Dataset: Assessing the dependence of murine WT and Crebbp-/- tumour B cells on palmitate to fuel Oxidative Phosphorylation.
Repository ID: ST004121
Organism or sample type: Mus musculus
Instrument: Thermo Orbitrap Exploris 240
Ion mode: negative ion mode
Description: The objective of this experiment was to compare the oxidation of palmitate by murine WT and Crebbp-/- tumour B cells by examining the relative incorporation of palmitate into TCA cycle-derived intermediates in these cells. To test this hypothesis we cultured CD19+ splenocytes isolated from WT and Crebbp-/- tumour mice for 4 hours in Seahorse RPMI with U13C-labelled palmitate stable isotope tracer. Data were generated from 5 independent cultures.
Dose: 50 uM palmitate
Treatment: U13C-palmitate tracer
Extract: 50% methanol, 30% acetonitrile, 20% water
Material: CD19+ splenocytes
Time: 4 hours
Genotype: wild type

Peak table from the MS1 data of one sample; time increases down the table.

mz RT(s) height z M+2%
183.103 401 3.5e4 - -
282.135 401 3.5e4 - -
245.067 401 3.4e4 - -
137.024 401 3.4e4 - -
98.025 402 5.6e5 - -
99.009 402 2.3e5 - -
268.901 402 9.2e4 - -
240.088 402 5.0e4 - -
290.906 402 4.7e4 - -
198.077 402 4.6e4 - -
167.052 402 4.2e4 - -
191.056 402 3.9e4 - -
168.030 402 3.6e4 - -
259.082 402 3.3e4 - -
172.832 403 1.3e5 - -
165.058 403 1.1e5 - -
189.004 403 4.9e4 - -
158.046 403 3.8e4 - -
129.019 404 6.4e5 - -
194.906 404 6.2e5 - -
167.837 404 3.7e5 - -
226.013 404 1.8e5 - -
184.062 404 1.8e5 - -
111.009 404 1.3e5 - -
132.868 404 1.0e5 - -
386.182 404 7.3e4 - -
173.829 404 7.0e4 - -
158.082 404 4.8e4 - -
241.145 404 4.3e4 - -
86.000 404 3.9e4 - -
326.125 404 3.9e4 - -
168.836 405 5.5e5 - -
172.830 405 4.8e5 1 41
169.834 405 3.0e5 - -
140.072 405 1.8e5 - -
171.832 405 1.4e5 - -
176.826 405 9.0e4 - -
74.962 405 6.1e4 - -
344.978 405 4.6e4 - -
169.087 405 4.5e4 - -
